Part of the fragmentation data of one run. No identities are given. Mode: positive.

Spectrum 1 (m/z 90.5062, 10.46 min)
88.0018 (100), 87.0026 (32), 88.0207 (32), 79.0185 (27), 79.9942 (26)

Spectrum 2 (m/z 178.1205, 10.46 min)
178.1200 (100), 119.0475 (20), 153.9420 (12), 135.9239 (5), 159.0025 (3)

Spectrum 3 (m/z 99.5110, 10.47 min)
97.0076 (100), 88.0046 (41), 79.0002 (17)

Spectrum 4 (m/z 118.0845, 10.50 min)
118.0840 (100), 76.9321 (5), 94.9379 (4)

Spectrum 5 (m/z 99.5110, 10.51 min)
88.0035 (100), 97.0080 (45), 79.0029 (30), 98.0081 (22), 80.9743 (13)

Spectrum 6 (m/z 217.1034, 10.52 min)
217.1041 (100), 135.9243 (33), 174.9716 (12), 183.9041 (12), 152.8943 (10), 168.9778 (10), 194.9606 (10), 155.1461 (9), 158.0875 (9), 192.9697 (9), 210.9158 (8), 151.9397 (7), 116.0045 (6), 133.9281 (6), 193.9592 (5)

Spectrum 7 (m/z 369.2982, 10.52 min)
369.2943 (100), 253.1596 (13), 184.1652 (12), 280.1221 (10), 302.2881 (10), 327.1769 (10), 149.0039 (9), 109.0964 (9), 118.9827 (9), 151.1215 (9), 367.3106 (8), 164.0586 (8), 282.2808 (8), 367.1900 (8), 239.1269 (7), 366.2903 (5)

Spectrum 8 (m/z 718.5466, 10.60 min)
184.0720 (100), 577.5186 (73), 718.5483 (58), 578.5222 (35), 579.5246 (8), 339.2903 (8), 274.0937 (7), 185.0758 (6), 313.2678 (6), 716.5229 (5), 149.1308 (4), 282.2797 (4), 292.0894 (4), 309.2891 (4), 578.4623 (4)

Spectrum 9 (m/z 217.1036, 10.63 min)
217.1022 (100), 174.9553 (16), 213.9358 (8), 175.9597 (7), 192.9622 (6), 176.9523 (6), 133.9710 (5), 153.9346 (5), 133.9251 (5), 194.9854 (4)

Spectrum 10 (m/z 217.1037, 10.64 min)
217.1065 (100), 133.9272 (22), 135.9221 (14), 93.8952 (13), 153.9347 (9), 176.9738 (9), 172.0225 (6)

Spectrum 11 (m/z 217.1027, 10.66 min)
217.1020 (100), 133.9268 (24), 176.9547 (13), 210.9865 (11), 80.9486 (10), 174.9562 (9), 212.9989 (9), 82.9396 (7), 135.9199 (6), 194.9646 (6), 215.1530 (5)

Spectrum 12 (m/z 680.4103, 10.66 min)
495.4058 (100), 496.4084 (43), 242.1392 (26), 662.4064 (19), 184.0753 (18), 497.4227 (13), 491.7213 (12), 261.0456 (11), 133.0836 (11), 267.2696 (11), 677.3967 (11), 395.3114 (10), 265.1587 (10), 576.3002 (10), 171.0478 (9), 464.1261 (9), 411.2448 (8), 546.7223 (8), 155.1019 (8), 229.1363 (8), 249.2575 (8), 506.3478 (7)

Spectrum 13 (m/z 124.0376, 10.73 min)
124.0375 (100), 78.0318 (4), 116.9694 (3)

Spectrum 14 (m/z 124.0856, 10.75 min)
124.0854 (100), 115.9628 (17), 97.0758 (7), 79.0505 (5)

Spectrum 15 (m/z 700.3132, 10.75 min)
659.2868 (100), 660.2931 (39), 184.0722 (28), 661.2991 (8)

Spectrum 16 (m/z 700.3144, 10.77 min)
659.2872 (100), 184.0719 (60), 660.2944 (27), 661.2915 (7)

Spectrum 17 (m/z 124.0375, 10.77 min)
124.0378 (100), 115.9592 (4), 95.0488 (4), 116.9679 (2)

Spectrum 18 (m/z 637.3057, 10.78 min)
637.3055 (100), 581.2421 (60), 337.0223 (25), 227.0443 (14), 582.2502 (11), 525.1805 (10), 147.1147 (6), 634.7182 (5), 132.0900 (5), 393.0927 (5), 245.9748 (5), 477.3453 (5), 163.0146 (4), 182.0891 (4), 526.1526 (4), 526.1988 (4), 357.0253 (4), 635.3391 (4), 125.0542 (4), 180.1002 (4), 581.9564 (4), 178.0768 (4)

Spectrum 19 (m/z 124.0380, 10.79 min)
124.0381 (100), 115.9599 (3), 116.9648 (3)

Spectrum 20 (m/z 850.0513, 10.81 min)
807.9976 (100), 184.0712 (74), 809.0120 (31), 385.2712 (22), 846.6017 (19), 667.5292 (16), 797.4960 (13), 602.5342 (12), 340.2802 (12), 675.9897 (12), 755.4875 (12), 699.2160 (11), 171.0804 (11), 847.6750 (11), 846.6586 (11), 213.1571 (10), 374.9947 (10), 590.2252 (10), 666.6459 (10), 797.0577 (10), 847.4744 (10), 197.9671 (10)

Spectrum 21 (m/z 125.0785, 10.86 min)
116.9698 (100), 115.9607 (38), 82.0493 (32), 122.0233 (22), 102.9538 (15), 78.0297 (13)

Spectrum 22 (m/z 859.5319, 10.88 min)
599.5020 (100), 184.0711 (92), 600.5063 (62), 856.5842 (51), 673.5191 (25), 857.5823 (24), 601.5045 (23), 797.5052 (21), 283.0168 (19), 798.5126 (17), 603.5398 (13), 313.2681 (12), 856.5027 (12), 146.9805 (12), 203.1764 (12), 604.5457 (10), 315.2746 (9), 267.2693 (8), 145.0983 (7), 602.5172 (7), 675.5274 (6), 208.0002 (6)

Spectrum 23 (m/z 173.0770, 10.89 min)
173.0780 (100), 130.0554 (12), 151.9674 (11), 154.9619 (9), 102.9459 (8), 150.9675 (7), 156.9827 (6), 130.9397 (5), 157.8827 (4)

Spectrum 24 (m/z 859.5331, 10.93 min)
599.4987 (100), 184.0714 (83), 600.5036 (36), 603.5377 (33), 601.5184 (27), 673.5139 (20), 283.0140 (17), 856.5859 (17), 857.5154 (16), 857.5850 (14), 203.1824 (10), 313.2639 (10), 859.5428 (10), 109.1019 (9), 463.2198 (9), 788.6406 (9), 506.3662 (8), 207.9911 (8), 600.4488 (8), 105.0668 (7), 239.2423 (7), 856.4244 (7)

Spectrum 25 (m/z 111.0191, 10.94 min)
97.0084 (100), 88.0037 (97), 100.0123 (71), 109.0170 (36), 88.9980 (32), 106.0102 (19), 111.0190 (19), 78.9987 (16), 98.0005 (16), 99.0161 (10), 98.9958 (9), 80.9719 (8), 101.0106 (7)

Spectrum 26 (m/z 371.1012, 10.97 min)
355.0681 (100), 285.0061 (26), 356.0684 (22), 371.0989 (22), 267.0006 (17), 357.0634 (14), 150.9935 (11), 286.0079 (11), 355.3130 (10), 355.0189 (8), 261.0793 (8), 141.0881 (7), 148.0664 (7), 149.0432 (7), 151.0410 (7), 209.0039 (7), 233.1410 (7), 281.0653 (7), 282.1840 (7), 269.9829 (7), 156.9997 (6), 230.9421 (6)

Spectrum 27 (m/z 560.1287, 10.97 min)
560.1310 (100), 225.0400 (17), 374.0901 (17), 262.2482 (15), 375.0946 (11), 372.0958 (10), 356.0597 (9), 373.0968 (8), 283.0535 (8), 224.0610 (8), 358.0613 (7), 389.2067 (7), 223.0518 (6), 353.1694 (6), 557.3705 (6), 299.0470 (6), 549.5007 (6), 184.9705 (6), 209.0264 (6), 227.0563 (6), 281.0439 (6), 250.2445 (6)

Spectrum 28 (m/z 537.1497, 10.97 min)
371.1006 (100), 355.0673 (65), 223.0664 (39), 225.0430 (35), 356.0697 (28), 299.0668 (26), 373.1001 (23), 529.3660 (22), 357.0664 (19), 297.0829 (17), 372.1078 (17), 359.0342 (16), 207.0293 (13), 264.2677 (13), 285.0051 (13), 372.1423 (13), 282.2793 (13), 313.2530 (11), 119.0871 (11), 308.9910 (11), 445.1127 (11), 503.1151 (10)

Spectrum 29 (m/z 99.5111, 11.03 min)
97.0082 (100), 88.0037 (31), 98.0069 (22), 77.9966 (21), 78.9993 (16), 92.9483 (14), 97.9361 (13)

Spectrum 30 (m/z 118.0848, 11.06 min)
118.0852 (100), 112.9529 (6)

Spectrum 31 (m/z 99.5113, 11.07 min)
88.0034 (100), 98.0076 (39), 97.0097 (38)

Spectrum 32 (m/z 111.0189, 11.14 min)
97.0076 (100), 88.0048 (74), 78.9971 (63), 100.0106 (56), 109.0177 (42), 106.0123 (35), 98.0060 (20), 91.0029 (19)

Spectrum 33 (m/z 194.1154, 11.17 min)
194.1157 (100), 135.0425 (46), 117.0933 (10), 151.0973 (7), 166.1322 (7), 102.9457 (6)

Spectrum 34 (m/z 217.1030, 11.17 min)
217.1046 (100), 200.1287 (12), 135.9191 (12), 175.9627 (12), 133.9295 (11), 119.9505 (8), 166.9446 (6), 192.8994 (6)

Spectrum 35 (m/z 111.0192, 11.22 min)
88.0025 (100), 97.0094 (73), 109.0173 (35), 78.9961 (22), 93.0012 (18), 100.0122 (15), 106.0149 (8), 102.9549 (5), 107.0177 (5)

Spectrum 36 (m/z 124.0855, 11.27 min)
124.0854 (100), 115.9624 (8)

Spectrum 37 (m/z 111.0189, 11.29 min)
88.0029 (100), 78.9984 (51), 97.0087 (43), 100.0149 (17), 83.9958 (17), 89.0019 (15), 97.9979 (8), 91.0051 (8), 98.0118 (7), 106.0117 (7), 109.0178 (6)

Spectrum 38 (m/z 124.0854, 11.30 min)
124.0849 (100), 115.9618 (5), 80.0385 (4), 101.9460 (3), 102.9507 (3)

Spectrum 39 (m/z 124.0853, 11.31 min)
124.0856 (100), 96.0454 (5), 115.9613 (4), 114.9426 (3)

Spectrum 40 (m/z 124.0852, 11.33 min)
124.0852 (100), 83.0588 (5), 115.9589 (4), 80.0493 (4), 116.9716 (4), 121.9641 (3), 78.0320 (3), 116.9366 (3)

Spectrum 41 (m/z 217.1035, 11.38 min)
217.1014 (100), 174.9534 (14), 162.0648 (14), 134.9311 (13), 135.9283 (12), 141.0026 (12), 176.9547 (12), 180.1814 (10)

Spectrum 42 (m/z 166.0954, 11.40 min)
166.0933 (100), 83.0615 (16), 124.0784 (14), 85.0386 (13), 148.0894 (13), 125.0899 (12), 150.0643 (10), 148.0631 (10), 120.0740 (9), 133.9745 (9), 123.0897 (5)

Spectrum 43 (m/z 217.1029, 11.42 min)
217.1040 (100), 133.9292 (15), 176.9622 (12), 184.1239 (12), 174.9610 (10), 173.0965 (7), 92.9027 (5)

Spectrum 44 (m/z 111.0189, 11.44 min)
88.0034 (100), 97.0100 (46), 100.0137 (39), 98.0055 (37), 106.0133 (26), 78.9955 (18), 109.0175 (15), 84.9935 (11), 91.0067 (9), 88.0672 (8), 107.0095 (8)

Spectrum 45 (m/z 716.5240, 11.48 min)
575.5014 (100), 184.0720 (80), 576.5076 (62), 716.5267 (54), 577.5234 (24), 263.2351 (8), 713.5547 (8), 121.0994 (8), 185.0711 (8), 135.0579 (5), 455.1716 (5), 713.4716 (5), 312.9705 (5), 340.2918 (5), 578.5227 (5), 237.1996 (5), 417.2440 (5), 618.2705 (5), 643.4951 (5), 713.9504 (5), 382.6762 (5), 714.4977 (5)

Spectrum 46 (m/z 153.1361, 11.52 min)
153.1364 (100), 111.0875 (4)

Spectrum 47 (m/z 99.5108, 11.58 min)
88.0044 (100), 97.0087 (38), 78.9974 (34), 97.9982 (34), 92.9458 (13)

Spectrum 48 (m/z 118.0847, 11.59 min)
118.0842 (100), 117.9564 (26), 116.9726 (7)

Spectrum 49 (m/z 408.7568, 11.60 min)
86.0966 (100), 339.1717 (56), 142.0234 (50), 319.3000 (49), 217.0231 (47), 158.9948 (46), 359.1921 (46), 336.1822 (44), 274.0411 (41), 337.1693 (41), 98.9845 (40), 152.9721 (40), 166.0322 (40), 124.9898 (38), 140.9824 (38), 188.0130 (38), 204.0345 (38), 166.9845 (37), 163.0107 (35), 184.9783 (35), 278.1240 (35), 241.0638 (34)

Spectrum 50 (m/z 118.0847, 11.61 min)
118.0840 (100), 86.9464 (11), 88.0015 (8), 76.9318 (8), 94.9422 (7), 115.9616 (3)

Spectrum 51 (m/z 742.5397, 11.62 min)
601.5162 (100), 184.0710 (67), 742.5447 (54), 602.5200 (48), 603.5309 (40), 265.2495 (16), 604.5391 (16), 605.5496 (15), 740.5508 (12), 185.0731 (11), 602.4716 (10), 339.2820 (9), 599.5054 (9), 135.1135 (6), 184.0430 (6), 307.2808 (5), 537.5206 (5), 339.2123 (5), 557.4879 (4), 739.5363 (4), 263.2314 (4), 710.1255 (4)

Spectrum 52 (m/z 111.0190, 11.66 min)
88.0028 (100), 97.0082 (99), 78.9983 (98), 83.9958 (57), 100.0111 (49), 106.0133 (44), 98.0013 (43), 89.0066 (19), 93.9557 (18)

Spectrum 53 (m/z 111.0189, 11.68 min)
88.0039 (100), 100.0109 (96), 78.9982 (53), 106.0148 (38), 98.0033 (20), 79.9947 (17), 97.0318 (16), 101.0090 (15), 83.9953 (12), 109.0197 (10)

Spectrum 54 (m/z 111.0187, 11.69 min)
88.0026 (100), 78.9971 (46), 97.0080 (42), 100.0083 (26), 98.9646 (10), 106.0150 (9), 109.0179 (8), 98.0048 (8), 83.9966 (6)

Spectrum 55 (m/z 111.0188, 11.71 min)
88.0026 (100), 97.0083 (87), 78.9963 (45), 100.0122 (41), 106.0132 (40), 98.0085 (40), 109.0172 (32), 83.9989 (29), 111.0158 (22), 107.0108 (21), 91.0082 (14)

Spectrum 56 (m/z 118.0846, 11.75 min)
118.0863 (100), 116.9697 (20), 117.9581 (12), 118.0508 (5)

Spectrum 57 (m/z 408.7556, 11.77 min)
198.9977 (100), 357.1967 (37), 339.1817 (36), 356.2737 (33), 205.0177 (30), 81.0711 (29), 349.1847 (29), 251.8586 (26), 341.1746 (26), 247.1002 (25), 359.1967 (25), 321.2213 (24), 115.1423 (23), 195.0424 (23), 86.0899 (22), 212.0889 (21), 239.9392 (21), 336.1920 (21), 264.2732 (21), 186.9882 (20), 123.0790 (19), 239.0605 (19)

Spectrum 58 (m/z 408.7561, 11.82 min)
163.0104 (100), 342.1733 (79), 283.1206 (75), 359.1862 (59), 153.0203 (56), 293.0935 (54), 341.1801 (51), 201.0235 (48), 183.0244 (46), 243.9841 (46), 331.2141 (44), 339.1436 (44), 392.2921 (44), 170.9931 (42), 365.8820 (42), 111.1132 (41), 209.0362 (41), 272.0001 (38), 354.1826 (38), 369.2088 (37), 323.1826 (35), 363.1877 (35)

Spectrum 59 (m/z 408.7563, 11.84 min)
339.1882 (100), 86.0960 (87), 213.0383 (82), 357.1921 (74), 354.2001 (71), 341.1743 (66), 336.1902 (60), 359.1519 (60), 207.0423 (49), 87.1021 (47), 189.0071 (47), 217.9552 (47), 157.0097 (46), 190.9980 (44), 184.0736 (43), 172.1141 (40), 102.0899 (37), 173.9533 (37), 176.9751 (35), 199.0276 (35), 254.0217 (35), 313.1758 (35)

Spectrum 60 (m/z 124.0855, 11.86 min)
124.0848 (100), 115.9607 (7), 80.0488 (2)

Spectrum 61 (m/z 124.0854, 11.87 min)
124.0854 (100), 116.9726 (3), 115.9623 (2), 122.0273 (2)

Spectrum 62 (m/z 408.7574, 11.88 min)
176.9866 (100), 170.9691 (77), 357.2001 (77), 198.9792 (73), 184.0764 (62), 290.1370 (60), 153.0196 (58), 174.9815 (58), 385.7403 (58), 224.0990 (54), 313.1435 (52), 142.9973 (50), 154.9974 (50), 190.9991 (50), 124.9970 (48), 361.1605 (48), 185.0049 (46), 195.0064 (46), 310.1811 (46), 329.1784 (46), 352.1849 (44), 407.1712 (44)

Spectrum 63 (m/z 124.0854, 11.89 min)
124.0858 (100), 116.9717 (9), 97.8978 (4)

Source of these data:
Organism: Mus musculus
Instrument: maXis
This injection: health: autism spectrum disorder model
Project: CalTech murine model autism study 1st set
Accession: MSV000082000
